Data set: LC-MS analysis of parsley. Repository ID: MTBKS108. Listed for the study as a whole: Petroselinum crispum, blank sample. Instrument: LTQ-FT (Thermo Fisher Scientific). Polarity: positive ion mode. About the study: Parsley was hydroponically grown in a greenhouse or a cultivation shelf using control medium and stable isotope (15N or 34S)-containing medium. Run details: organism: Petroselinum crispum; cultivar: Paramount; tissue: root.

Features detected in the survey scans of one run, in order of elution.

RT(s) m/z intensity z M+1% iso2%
4139 328.2844 3.8e4 1 18 -
4147 580.2684 3.6e4 1 21 -
4155 622.2611 3.2e4 1 28 -
4169 714.3420 3.1e4 1 53 -
4171 614.3295 3.1e4 - - -
4173 419.2538 3.0e4 - - -
4173 614.3204 3.0e4 - - -
4175 437.2643 8.5e4 - - -
4182 548.2422 4.3e4 1 31 -
4184 611.2814 4.4e4 1 39 -
4186 716.3581 6.2e4 1 40 14
4188 634.3303 3.3e4 - - -
4188 614.2781 3.2e4 - - -
4188 691.0601 2.9e4 - - -
4190 654.3059 6.1e4 1 34 -
4190 552.8606 3.7e4 - - -
4192 812.4800 3.1e4 1 53 -
4192 725.2894 2.9e4 1 43 -
4193 637.3157 5.9e4 1 18 -
4193 648.2957 4.2e4 1 31 -
4197 443.2332 3.4e4 1 39 -
4203 421.2143 6.7e4 - - -
4203 1183.5686 3.0e4 1 72 -
4205 552.8997 4.6e4 - - -
4205 502.6373 3.3e4 - - -
4207 394.9237 8.2e4 - - -
4207 425.3031 5.3e4 - - -
4207 550.3877 3.8e4 - - -
4207 550.1198 3.7e4 - - -
4208 552.2229 4.0e4 - - -
4210 846.0694 1.0e5 - - -
4210 483.7210 9.3e4 - - -
4210 1343.8844 7.6e4 - - -
4210 550.2153 7.1e4 1 32 -
4210 1348.9186 6.8e4 - - -
4210 550.1957 6.4e4 - - -
4210 561.6345 5.6e4 - - -
4210 394.9102 4.7e4 - - -
4210 550.3431 4.1e4 - - -
4210 368.5820 3.7e4 - - -
4210 550.3549 3.6e4 - - -
4210 550.1349 3.1e4 - - -
4210 550.1088 3.1e4 3 70 -
4210 550.3628 2.9e4 - - -
4212 847.0650 1.3e5 - - -
4212 1125.8710 1.2e5 - - -
4212 368.5860 1.2e5 - - -
4212 425.2956 1.1e5 - - -
4212 518.0908 1.1e5 - - -
4212 674.4831 1.0e5 - - -
4212 519.5863 9.6e4 2 59 -
4212 564.7182 8.5e4 - - -
4212 554.2329 8.1e4 - - -
4212 845.0764 8.1e4 - - -
4212 751.7710 8.0e4 - - -
4212 450.5051 7.9e4 - - -
4212 1118.8721 7.6e4 - - -
4212 671.9652 7.5e4 - - -
4212 479.8520 7.4e4 - - -
4212 391.2585 7.2e4 - - -
4212 611.6061 7.1e4 - - -
4212 1129.4033 6.8e4 - - -
4212 243.1744 5.4e4 - - -
4212 546.3513 5.4e4 - - -
4212 539.5986 5.4e4 - - -
4212 554.2459 5.3e4 - - -
4212 517.5940 5.1e4 - - -
4212 558.5838 5.0e4 - - -
4212 552.5103 5.0e4 - - -
4212 747.8662 4.8e4 - - -
4212 450.2232 4.5e4 - - -
4212 449.9419 4.5e4 - - -
4212 558.2806 4.4e4 - - -
4212 517.4700 4.3e4 - - -
4212 547.4656 4.1e4 - - -
4212 548.0212 3.8e4 - - -
4212 480.9205 3.8e4 - - -
4212 520.9653 3.5e4 - - -
4212 327.5529 3.5e4 - - -
4212 487.2263 3.4e4 - - -
4212 558.2938 3.3e4 - - -
4212 561.0512 3.1e4 - - -
4212 563.3929 3.1e4 - - -
4214 563.8336 1.2e5 - - -
4214 839.1663 1.1e5 - - -
4214 460.7308 1.1e5 - - -
4214 966.1196 9.5e4 - - -
4214 559.4520 8.9e4 - - -
4214 546.3367 8.6e4 - - -
4214 482.1013 8.6e4 - - -
4214 483.0718 8.4e4 - - -
4214 841.1272 8.2e4 - - -
4214 425.2888 7.9e4 - - -
4214 554.2187 7.8e4 - - -
4214 368.5912 7.4e4 - - -
4214 615.7911 7.0e4 - - -
4214 554.2293 6.8e4 - - -
4214 1353.9950 6.6e4 - - -
4214 560.7593 6.0e4 - - -
4214 308.0911 5.9e4 - - -
4214 957.1282 5.7e4 - - -
4214 840.1454 5.5e4 - - -
4214 963.5332 4.2e4 - - -
4214 522.2246 4.0e4 - - -
4214 450.7871 4.0e4 - - -
4214 448.5403 4.0e4 - - -
4214 451.0699 3.9e4 - - -
4214 559.8869 3.7e4 - - -
4214 1099.9496 3.5e4 - - -
4214 564.2758 3.5e4 - - -
4214 542.4709 3.4e4 - - -
4214 516.8516 3.4e4 - - -
4214 551.3031 3.2e4 - - -
4214 1113.4854 3.2e4 - - -
4216 610.5685 1.1e5 - - -
4216 613.6916 1.0e5 - - -
4216 550.2108 9.7e4 1 36 -
4216 481.7788 9.7e4 - - -
4216 480.4926 8.6e4 - - -
4216 550.2994 8.6e4 1 20 30
4216 520.7140 8.1e4 - - -
4216 520.3376 7.5e4 - - -
4216 480.8133 7.3e4 - - -
4216 562.5120 7.3e4 - - -
4216 480.1720 6.9e4 - - -
4216 745.5425 6.7e4 - - -
4216 550.2036 6.4e4 1 34 -
4216 960.9615 6.2e4 - - -
4216 546.3225 5.8e4 - - -
4216 750.9870 5.0e4 - - -
4216 542.4608 4.8e4 - - -
4216 550.1876 4.8e4 - - -
4216 448.2611 4.7e4 - - -
4216 749.4236 4.5e4 - - -
4216 844.0858 4.4e4 - - -
4216 837.2140 3.9e4 - - -
4216 519.9616 3.9e4 - - -
4216 533.2325 3.8e4 - - -
4216 498.2386 3.6e4 - - -
4216 549.9744 3.4e4 2 59 -
4216 539.6067 3.0e4 - - -
4216 550.1407 3.0e4 3 65 -
4216 550.1555 3.0e4 3 58 -
4216 550.0807 3.0e4 3 103 -
4216 550.0613 2.9e4 - - -
4218 502.6301 1.0e5 - - -
4218 460.7373 7.0e4 - - -
4218 777.4493 6.9e4 - - -
4218 368.5953 6.6e4 - - -
4218 517.3460 4.4e4 - - -
4218 527.0746 4.4e4 - - -
4218 516.2333 4.3e4 - - -
4218 318.1865 3.9e4 - - -
4218 550.1514 3.6e4 - - -
4218 550.1652 2.9e4 - - -
4220 569.2324 3.1e4 - - -
4220 550.3505 2.9e4 - - -
4220 404.2078 2.9e4 - - -
4220 127.3349 2.9e4 - - -
4221 552.8996 1.3e5 - - -
4221 691.1203 1.2e5 - - -
4221 563.2256 8.7e4 - - -
4221 502.6374 7.4e4 - - -
4221 1105.7608 6.8e4 - - -
4221 1382.1845 6.6e4 - - -
4221 921.4792 4.7e4 - - -
4221 425.3065 3.0e4 - - -
4223 614.3442 6.1e4 - - -
4223 502.6465 4.0e4 - - -
4227 578.2901 3.3e4 - - -
4229 564.2379 5.8e4 1 31 -
4244 564.2737 4.7e4 1 32 9
4252 405.2381 5.2e4 1 22 -
4262 638.3102 4.4e4 1 32 -
4264 583.2549 7.8e4 1 35 7
4264 577.2940 5.4e4 1 28 -
4270 487.1382 3.2e4 1 30 -
4270 691.1150 3.1e4 - - -
4274 247.0592 9.2e4 1 29 -
4274 1013.4434 5.4e4 1 87 30
4274 258.0396 4.1e4 1 14 -
4276 614.3131 5.2e4 - - -
4276 552.8790 3.7e4 - - -
4278 217.0493 8.5e4 1 24 -
4278 777.4792 6.2e4 1 48 11
4278 389.2347 4.0e4 - - -
4278 389.2500 3.8e4 1 16 29
4278 390.2406 3.1e4 - - -
4280 712.3260 5.0e4 1 36 -
4280 552.8847 4.5e4 - - -
4280 502.6209 3.0e4 - - -
4282 552.9026 2.9e4 - - -
4283 358.2373 5.2e4 1 20 -
4283 552.8898 4.9e4 - - -
4285 614.3192 5.5e4 - - -
4285 691.1026 4.7e4 - - -
4285 389.2370 3.2e4 - - -
4285 502.6266 3.1e4 - - -
4287 632.2993 3.1e4 1 47 -
4289 218.0528 3.6e4 - - -
